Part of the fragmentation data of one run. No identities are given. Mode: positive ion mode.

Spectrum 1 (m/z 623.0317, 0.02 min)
540.0059 999
623.0326 955
477.9883 376
558.0162 364
393.9706 258
475.9961 236
455.9847 189
413.9755 152
541.0079 135
415.9729 132
331.9543 124
457.9859 80
351.9569 80
289.9435 66
329.9583 50
287.9524 47
559.0167 46
290.9297 45
373.9635 44
478.9905 44
274.9337 44
125.9930 41
333.9573 40

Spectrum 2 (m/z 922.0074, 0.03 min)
922.0077 999
301.1327 77
789.9964 61
302.1370 58
622.0391 55

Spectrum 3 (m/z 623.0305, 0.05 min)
540.0067 999
623.0319 960
477.9890 430
558.0154 357
475.9941 286
393.9718 246
455.9899 224
415.9694 149
413.9743 138
331.9515 136
541.0112 112
351.9609 102
457.9856 71
290.9291 68
559.0208 61
329.9559 57
289.9429 56
395.9709 56
292.9255 56
287.9426 53
478.9891 52
291.9393 51
269.9407 49
353.9544 46
333.9514 44
373.9610 44

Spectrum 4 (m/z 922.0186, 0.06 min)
922.0186 999
820.6595 55
105.8958 52
277.0838 49
302.1412 49

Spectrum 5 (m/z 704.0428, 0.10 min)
644.0077 999
602.0252 110
582.0073 84
645.0143 68
601.9852 65

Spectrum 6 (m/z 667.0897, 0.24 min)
622.0293 999
623.0319 120
226.9513 101
540.0043 63

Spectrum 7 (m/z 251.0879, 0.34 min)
136.0624 999
192.0518 659
188.0589 405
148.0646 386
162.0770 270
234.0642 221
137.0467 96
137.0651 93
121.0529 93
193.0529 84
116.0374 74
160.0648 64
205.0859 61
135.0687 56
161.0473 54
189.0623 43
216.0513 43
189.0373 42
188.0220 42

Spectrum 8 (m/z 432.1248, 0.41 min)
165.0667 999
195.0777 781
238.0841 687
213.0860 337
177.0692 239
208.0735 212
256.0876 171
220.0740 141
196.0845 112
137.0471 103
126.0251 100
239.0622 98
132.0536 92
132.0786 85
166.0686 80
131.0736 71
203.0760 67
109.0998 66
174.0882 63
119.0693 61
218.0065 60
221.0580 59
262.0963 59
148.0635 55
208.0491 52
160.0615 50
169.9868 49
190.0886 48

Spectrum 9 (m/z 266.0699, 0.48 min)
126.0234 999
188.0589 587
220.0677 450
136.0613 214
206.0677 179
178.0490 123
222.0587 109
125.0607 97
232.0038 78
148.0625 74
188.0197 74
137.0413 73
108.0038 71
113.0169 71
139.1013 66
153.0102 65
192.0276 63
190.9981 62
191.0517 62
189.0725 59
207.0683 57
110.0923 56
135.0655 55
216.0551 55

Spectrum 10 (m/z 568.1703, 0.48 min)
231.1021 999
161.0605 873
338.1057 331
189.0926 230
232.1040 205
356.1165 174
203.1057 170
162.0672 111
185.0981 106
213.0912 99
314.1025 83
394.0885 78
339.0963 56
171.0813 54
249.1111 51
126.0214 48
214.0913 47
357.1096 46
191.1049 40
340.1113 40

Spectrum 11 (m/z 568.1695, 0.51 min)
161.0607 999
231.1027 808
189.0928 318
338.1045 241
203.1076 163
232.1069 142
213.0928 99
356.1111 97
161.0988 90
314.1075 82
162.0620 82
394.0934 76
185.0978 72
171.0820 57
357.1124 51
126.0204 49
187.1128 42
189.0567 40

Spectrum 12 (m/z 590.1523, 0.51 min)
378.0981 999
289.1044 630
227.1043 438
253.0817 385
271.0917 283
396.1061 252
148.0046 246
414.1020 226
231.0983 169
195.0768 163
389.1156 141
379.1096 123
465.1445 122
165.0668 107
290.1058 92
360.0874 85
213.0936 81
315.1177 80
415.1377 77
466.1457 73
272.0916 68
390.1267 68
310.0279 64
126.0285 64
397.0867 64
289.0566 63
416.1014 61
189.0724 60

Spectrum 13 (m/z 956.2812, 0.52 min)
389.1175 999
213.0874 376
390.1209 203
195.0775 107
391.1244 77
214.0868 61
356.1126 58
371.1061 53

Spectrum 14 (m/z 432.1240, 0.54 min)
165.0667 999
195.0773 903
238.0811 676
213.0864 315
256.0898 188
208.0724 169
131.0745 150
177.0678 105
174.0799 94
196.0807 86
220.0728 68
161.0598 68
132.0584 53
203.0776 52
132.0777 52
239.0847 51
166.0666 49
160.0646 43
119.0665 40

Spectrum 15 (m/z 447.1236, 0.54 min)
223.0709 999
165.0674 816
177.0680 441
253.0862 337
189.0807 329
235.0727 218
271.0909 217
195.0822 195
218.0712 137
130.0640 105
224.0822 101
196.0888 98
366.0634 95
265.0493 94
131.0758 94
150.0540 91
445.1200 82
178.0643 82
141.0241 80
247.0489 79
166.0659 79
179.0786 77
104.0644 76
132.0782 74
320.0549 73
177.0413 69
203.0523 67
125.0679 62

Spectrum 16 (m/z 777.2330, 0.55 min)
389.1189 999
213.0884 687
195.0768 317
390.1204 137
165.0653 77
255.0981 70
177.0650 66
371.1070 65
141.0208 57
391.1205 51
353.0915 48
214.0958 47
196.0827 45
386.0804 44

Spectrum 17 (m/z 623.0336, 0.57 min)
623.0336 999
540.0059 914
477.9879 398
558.0158 331
455.9870 238
475.9968 237
393.9676 189
331.9523 127
413.9743 126
415.9670 122
541.0067 104
351.9621 76
289.9478 75
389.1189 74
213.0883 73
353.9573 73
457.9732 62
395.9604 62
287.9523 60
478.9712 58
125.9947 47
195.0797 45
269.9377 43
292.9280 43
349.9654 43
391.9772 38
290.9326 37

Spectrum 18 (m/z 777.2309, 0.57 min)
389.1181 999
213.0879 784
195.0761 375
390.1250 202
214.0905 98
255.1035 80
386.0868 76
159.0312 62
165.0694 61
141.0187 56
353.0945 54
389.0293 52
371.1045 50

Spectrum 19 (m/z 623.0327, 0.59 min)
540.0046 999
623.0325 883
477.9911 426
558.0164 353
475.9937 268
455.9902 256
393.9666 235
413.9776 161
415.9695 142
351.9612 133
289.9418 120
541.0090 111
331.9510 106
457.9827 69
353.9546 67
329.9635 64
291.9385 57
290.9328 57
395.9609 52
269.9420 51
125.9927 51
287.9469 51
389.1165 49
416.9585 49
494.0028 49
478.9914 46
559.0202 43

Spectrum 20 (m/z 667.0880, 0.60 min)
622.0325 999
213.0886 398
389.1160 297
195.0774 207
623.0367 171
389.0679 102
189.0703 64
390.1346 63
539.9952 61
391.1260 59
323.0898 58
411.0990 57
177.0658 50
278.0410 49
477.9971 49
340.0454 48
541.0283 46
194.0523 45
371.0894 43
113.0204 42
418.0829 42

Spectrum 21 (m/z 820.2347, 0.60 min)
389.1184 999
213.0868 429
195.0779 277
390.1207 199
256.0955 193
238.0813 180
371.1120 125
165.0725 111
432.1246 100
214.0867 97
257.0958 91
214.0633 86
278.0876 85
431.0526 77
117.0172 72
354.0993 71
249.0849 70
336.1002 70
249.1140 70
279.1016 68
314.1119 67
306.0399 65
374.0443 65
432.0491 60
195.0338 59
255.1026 58
176.9385 57
386.0869 56

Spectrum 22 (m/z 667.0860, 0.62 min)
622.0323 999
389.1149 170
213.0922 166
621.9371 127
623.0345 115
195.0733 77
540.0104 50
622.9750 48
389.0569 44

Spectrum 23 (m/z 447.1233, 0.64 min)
223.0727 999
165.0660 896
253.0797 353
189.0763 253
177.0676 241
224.0780 145
271.0870 145
195.0769 145
235.0670 137
131.0737 101
166.0723 86
254.0839 71
141.0180 67
218.0680 65
206.0603 43
190.0814 41
272.0992 40

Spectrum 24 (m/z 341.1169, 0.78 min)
188.1079 999
189.1098 176
216.1048 127
160.1136 56
323.1103 51

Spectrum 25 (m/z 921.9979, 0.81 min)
302.0677 999
476.0971 913
198.0879 730
609.9932 672
266.1236 644

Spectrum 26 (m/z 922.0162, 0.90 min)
922.0209 999
256.0882 110
302.0693 65
324.0184 60
678.0131 59
396.0961 58
360.1376 57
220.0390 55
629.0873 53

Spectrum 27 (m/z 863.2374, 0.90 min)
256.0920 999
238.0818 422
432.1296 182
257.0943 159
213.0883 139
195.0794 91
239.0728 84
433.1272 61
165.0676 53
220.0772 53
214.0915 51
389.1106 45
196.0767 43

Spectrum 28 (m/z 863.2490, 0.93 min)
256.0931 999
238.0839 326
432.1214 191
213.0884 155
195.0768 135
257.0962 123
239.0945 51
239.0672 44

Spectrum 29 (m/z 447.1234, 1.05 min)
165.0667 999
223.0719 503
253.0819 342
189.0792 251
195.0782 129
166.0694 112
177.0669 100
131.0735 86
218.0717 72
271.0915 68
235.0730 64
224.0767 56
254.0843 53

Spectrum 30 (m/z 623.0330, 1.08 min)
540.0077 999
623.0313 904
477.9891 412
558.0153 330
475.9942 280
393.9709 251
455.9848 219
413.9790 149
331.9541 122
415.9710 118
541.0073 106
351.9597 97
291.9413 76
457.9850 71
329.9585 67
287.9473 63
333.9527 62
290.9301 62
395.9706 61
269.9366 58
289.9421 58
353.9503 51
559.0274 49
539.8898 47
373.9634 47
352.9478 46
125.9921 46
478.9786 43

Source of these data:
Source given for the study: animalia
Mass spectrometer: maXis
Preparation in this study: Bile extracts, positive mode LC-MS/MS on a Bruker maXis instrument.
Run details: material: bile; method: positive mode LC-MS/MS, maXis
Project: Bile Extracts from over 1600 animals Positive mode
